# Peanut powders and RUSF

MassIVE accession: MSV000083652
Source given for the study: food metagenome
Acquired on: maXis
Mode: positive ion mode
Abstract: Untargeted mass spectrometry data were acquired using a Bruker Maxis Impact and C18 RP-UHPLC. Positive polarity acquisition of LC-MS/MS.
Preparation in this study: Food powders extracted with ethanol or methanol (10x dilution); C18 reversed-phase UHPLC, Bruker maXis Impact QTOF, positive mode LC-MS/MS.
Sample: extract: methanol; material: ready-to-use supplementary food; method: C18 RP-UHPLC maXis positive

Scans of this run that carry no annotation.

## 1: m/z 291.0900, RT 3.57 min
{"MZ": [159.086,130.060,132.076,185.066,227.075,170.055,188.064,146.056,184.072,142.061,201.095,200.063,245.085,118.062,160.089,158.076,171.058,131.064],
 "ab": [100,75,52,44,34,33,31,20,15,13,13,12,11,10,9,9,7,7]}

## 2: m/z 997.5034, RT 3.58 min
{"MZ": [569.282,997.505,570.286,656.317,865.449,437.229,324.146,866.454,472.229,752.367,657.314,411.182,571.301,524.259,552.255,429.224,785.351,342.194],
 "ab": [100,57,30,25,23,13,13,10,7,7,6,6,6,6,6,5,5,5]}

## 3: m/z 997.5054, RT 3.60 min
{"MZ": [569.283,997.508,656.315,570.288,865.456,657.317,324.141,437.232,866.458,560.169,752.376,508.276,552.263,497.149,472.231,213.154,204.083,785.368],
 "ab": [100,46,31,29,20,17,13,12,12,10,10,9,8,8,8,8,7,7]}

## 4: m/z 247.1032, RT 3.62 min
{"MZ": [159.088,146.057,188.066,132.077,130.062,170.056,118.062,142.062,144.077,160.090,147.059,143.068,189.069,201.098,115.051,169.071,133.081,171.059],
 "ab": [100,72,52,48,31,25,24,17,17,9,7,7,6,5,5,4,4,4]}

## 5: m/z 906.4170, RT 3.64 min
{"MZ": [285.150,186.083,158.088,183.145,286.153,269.084,312.189,657.141,257.156,511.099,268.124,211.139,226.114,86.093,187.088,313.192,159.091,361.080],
 "ab": [100,70,39,19,16,16,14,14,10,9,9,9,8,8,8,7,7,7]}

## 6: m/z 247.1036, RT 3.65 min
{"MZ": [159.088,146.057,188.066,132.077,130.062,170.056,118.062,144.077,142.062,160.091,143.069,115.051,133.081,201.098,147.059,189.070,117.055,131.065],
 "ab": [100,73,55,47,45,28,27,24,22,13,8,7,5,5,5,4,4,3]}

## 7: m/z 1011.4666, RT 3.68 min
{"MZ": [285.152,186.083,158.089,183.147,286.154,211.140,916.416,916.754,312.189,268.127,226.115,257.156,1011.466,884.096,187.086,917.086,917.426,72.078],
 "ab": [100,69,34,19,17,15,12,12,11,10,10,10,8,8,8,7,7,5]}

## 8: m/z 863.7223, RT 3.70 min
{"MZ": [285.152,186.084,158.089,183.147,211.142,312.189,257.156,226.115,268.124,768.676,286.156,769.005,129.100,187.087,267.141,72.078,268.162,769.345],
 "ab": [100,68,43,26,15,15,12,12,11,9,8,8,7,7,7,6,6,5]}

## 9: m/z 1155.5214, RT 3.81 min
{"MZ": [285.153,186.086,158.091,257.159,286.157,183.147,211.140,312.191,268.127,226.116,141.064,393.173,294.108,72.080,1155.521,267.147,523.319,363.168],
 "ab": [100,75,27,23,18,17,13,12,11,8,8,6,5,5,4,4,4,4]}

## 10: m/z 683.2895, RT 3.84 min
{"MZ": [683.289,317.083,389.191,220.058,314.075,390.196,238.068,97.026,106.027,120.079,318.083,129.101,544.159,136.072,341.119,319.089,239.071,497.179],
 "ab": [100,16,13,3,3,3,3,2,2,2,1,1,1,1,1,1,1,1]}

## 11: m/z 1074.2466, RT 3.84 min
{"MZ": [285.154,186.086,158.091,312.190,183.148,286.157,257.161,268.127,211.143,187.089,226.117,129.100,267.145,1003.213,523.323,141.064,72.079,1002.953],
 "ab": [100,69,34,19,18,14,14,12,12,10,7,7,7,6,5,5,5,5]}

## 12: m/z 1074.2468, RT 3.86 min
{"MZ": [285.155,186.086,158.090,312.190,183.147,211.143,286.157,257.161,268.128,187.069,141.063,1002.961,129.102,376.254,226.117,267.143,523.328,274.092],
 "ab": [100,66,28,25,23,18,14,13,12,11,8,7,7,7,7,7,5,5]}
